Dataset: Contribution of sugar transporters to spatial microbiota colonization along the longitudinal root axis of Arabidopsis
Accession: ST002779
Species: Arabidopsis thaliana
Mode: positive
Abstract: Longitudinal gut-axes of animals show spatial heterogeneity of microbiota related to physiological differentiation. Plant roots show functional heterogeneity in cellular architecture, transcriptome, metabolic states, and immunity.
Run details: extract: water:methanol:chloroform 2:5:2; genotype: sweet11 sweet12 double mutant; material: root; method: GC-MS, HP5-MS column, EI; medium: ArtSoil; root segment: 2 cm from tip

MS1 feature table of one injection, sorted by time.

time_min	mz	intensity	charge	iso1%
8.44	158.0	1.6e3	-	-
8.44	116.0	8.7e3	-	-
8.44	144.0	2.2e3	-	-
8.44	159.0	1.4e3	-	-
8.45	99.0	1.4e3	-	-
8.45	85.0	4.3e3	-	-
8.45	71.1	3.6e3	-	-
8.45	146.1	2.5e3	-	-
8.46	66.9	1.7e3	-	-
8.46	129.0	6.0e3	-	-
8.46	145.0	2.9e3	-	-
8.46	157.0	1.5e3	-	-
8.48	228.1	5.8e3	-	-
8.48	229.0	1.7e3	-	-
8.48	314.0	1.3e3	1	33
8.49	70.1	3.2e3	-	-
8.49	98.0	2.6e3	-	-
8.49	125.1	2.8e3	-	-
8.49	83.0	1.3e3	-	-
8.50	211.1	2.3e3	-	-
8.50	97.0	1.6e3	-	-
8.50	115.0	2.1e3	-	-
8.50	171.1	3.6e3	-	-
8.52	186.0	2.7e3	1	17
8.57	117.0	3.3e3	-	-
8.57	172.1	2.1e3	-	-
8.57	133.0	7.0e3	-	-
8.57	114.0	3.1e3	-	-
8.57	172.0	2.3e3	-	-
8.57	188.0	1.9e3	-	-
8.57	262.1	5.0e3	1	30
8.57	87.0	2.6e3	-	-
8.57	189.0	1.6e3	-	-
8.58	128.1	2.4e3	-	-
8.58	259.0	2.8e3	1	28
8.58	180.0	2.3e3	-	-
8.61	201.1	4.2e3	1	17
8.62	232.1	2.9e3	1	27
8.62	100.0	2.6e3	-	-
8.62	260.0	1.5e3	-	-
8.64	173.1	5.8e3	-	-
8.64	156.1	4.7e3	-	-
8.64	128.0	4.1e3	-	-
8.64	84.1	4.4e3	-	-
8.64	155.1	2.6e3	-	-
8.64	82.0	1.7e3	-	-
8.65	129.0	1.1e4	-	-
8.65	86.0	2.1e3	-	-
8.65	171.0	1.7e3	-	-
8.65	219.1	8.1e3	-	-
8.65	101.0	6.9e3	-	-
8.65	373.1	6.7e3	1	31
8.65	217.1	4.8e3	-	-
8.65	220.1	3.8e3	-	-
8.65	293.1	3.7e3	1	30
8.65	99.0	3.1e3	-	-
8.65	92.9	2.6e3	-	-
8.65	174.0	1.7e3	-	-
8.65	92.0	1.7e3	-	-
8.65	203.0	1.1e4	-	-
8.65	176.0	8.1e3	-	-
8.65	70.0	7.7e3	-	-
8.65	91.0	6.7e3	-	-
8.65	102.0	6.6e3	-	-
8.65	97.0	2.8e3	-	-
8.65	215.0	1.8e3	-	-
8.65	94.9	1.7e3	-	-
8.65	81.0	1.4e3	-	-
8.66	175.0	1.0e4	-	-
8.66	297.1	9.1e3	-	-
8.66	161.0	7.4e3	-	-
8.66	113.0	7.3e3	-	-
8.66	387.1	6.5e3	1	34
8.66	164.0	5.8e3	-	-
8.66	224.1	5.3e3	-	-
8.66	106.0	5.3e3	-	-
8.66	138.9	5.2e3	1	16
8.66	159.0	4.3e3	-	-
8.66	237.0	4.1e3	-	-
8.66	143.0	3.7e3	-	-
8.66	88.0	3.5e3	-	-
8.66	251.9	3.4e3	-	-
8.66	96.0	2.6e3	-	-
8.66	161.9	2.4e3	-	-
8.66	311.0	2.2e3	-	-
8.66	295.1	2.1e3	-	-
8.66	281.0	1.9e3	-	-
8.66	98.0	1.7e3	-	-
8.66	112.0	1.7e3	-	-
8.66	359.0	1.7e3	1	32
8.66	238.0	1.7e3	-	-
8.66	187.0	1.4e3	-	-
8.66	126.0	6.7e3	-	-
8.66	89.8	5.6e3	-	-
8.66	83.0	2.3e3	-	-
8.66	312.0	2.0e3	-	-
8.66	185.0	1.5e3	-	-
8.66	111.0	1.5e3	-	-
8.67	280.1	1.4e3	-	-
8.67	265.0	1.4e3	-	-
8.70	224.0	3.0e3	-	-
8.70	254.0	2.9e3	-	-
8.70	110.0	2.6e3	-	-
8.70	238.0	1.8e3	-	-
8.70	175.0	1.8e3	-	-
8.71	217.0	1.5e3	-	-
8.71	286.0	2.9e3	1	19
8.71	130.0	9.0e3	-	-
8.71	146.1	7.8e3	-	-
8.71	144.0	3.1e3	-	-
8.73	71.1	3.2e3	-	-
8.73	129.0	8.3e3	-	-
8.73	101.0	6.8e3	-	-
8.73	116.0	4.2e3	-	-
8.73	85.0	2.6e3	-	-
8.73	144.9	1.3e3	-	-
8.73	99.0	1.6e3	-	-
8.73	156.9	1.4e3	-	-
8.74	113.0	1.4e3	-	-
8.74	172.0	1.3e3	-	-
8.75	163.0	4.5e3	1	14
8.75	136.9	4.2e3	1	11
8.75	164.9	2.5e3	-	-
8.75	155.0	1.1e4	1	10
8.75	171.0	6.4e3	-	-
8.75	120.9	1.6e3	-	-
8.77	198.0	3.3e3	-	-
8.77	83.0	2.0e3	-	-
8.77	199.0	1.3e3	-	-
8.77	228.0	1.3e3	-	-
8.78	211.1	5.5e3	1	19
8.78	265.0	1.8e3	-	-
8.78	68.0	2.0e3	-	-
8.78	235.9	1.7e3	1	26
8.78	280.1	1.3e3	-	-
8.80	71.1	3.1e3	-	-
8.80	341.0	3.3e3	1	31
8.80	429.1	1.6e3	1	43
8.81	231.1	9.2e3	1	23
8.83	180.0	1.0e4	1	20
8.83	136.0	5.4e3	1	15
8.83	106.0	3.5e3	-	-
8.84	71.1	3.0e3	-	-
8.85	85.0	2.8e3	-	-
8.85	129.0	2.1e3	-	-
8.86	173.0	1.9e3	-	-
8.86	117.0	9.1e3	1	17
8.86	219.1	6.2e3	-	-
8.86	146.1	4.8e3	-	-
8.86	132.0	2.8e3	-	-
8.86	220.0	2.2e3	-	-
8.86	101.0	1.3e3	-	-
8.87	218.0	9.4e3	-	-
8.87	100.0	3.5e3	-	-
8.87	232.1	2.0e3	-	-
8.87	221.0	1.4e3	-	-
8.89	102.0	2.9e3	-	-
8.92	340.9	1.9e3	1	35
8.93	156.1	2.7e3	-	-
8.93	160.1	2.5e3	1	18
8.94	85.0	3.0e3	-	-
8.94	71.1	2.8e3	-	-
8.94	84.0	1.7e3	-	-
9.00	117.0	6.9e3	-	-
9.00	203.0	1.6e3	-	-
9.00	118.0	1.6e3	-	-
9.00	132.0	1.8e3	-	-
9.01	112.0	2.8e3	-	-
9.01	256.0	2.1e3	-	-
9.01	162.0	2.1e3	-	-
9.02	100.9	1.5e3	-	-
9.02	87.0	1.3e3	-	-
9.02	86.0	6.0e3	-	-
9.02	100.0	4.4e3	-	-
9.02	276.1	4.2e3	1	27
9.02	250.1	1.7e3	1	18
9.02	249.0	3.7e3	-	-
9.02	177.0	1.5e3	-	-
9.03	133.0	5.6e3	-	-
9.03	85.0	1.9e3	-	-
9.03	172.0	6.8e3	-	-
9.03	173.1	4.3e3	-	-
9.03	218.0	2.2e3	1	26
9.03	145.0	1.3e3	-	-
9.04	129.0	4.2e3	-	-
9.04	116.0	3.0e3	-	-
9.04	61.0	1.9e3	-	-
9.04	262.0	1.4e3	1	26
9.04	83.0	1.4e3	-	-
9.04	108.9	1.6e3	-	-
9.04	111.0	1.6e3	-	-
9.04	113.0	1.5e3	-	-
9.04	183.0	4.0e3	-	-
9.05	156.1	2.3e3	-	-
9.05	217.0	1.3e3	-	-
9.08	98.0	1.5e3	-	-
9.09	324.9	9.4e3	1	33
9.10	144.0	2.3e3	-	-
9.11	116.0	6.1e3	-	-
9.11	240.1	3.1e3	-	-
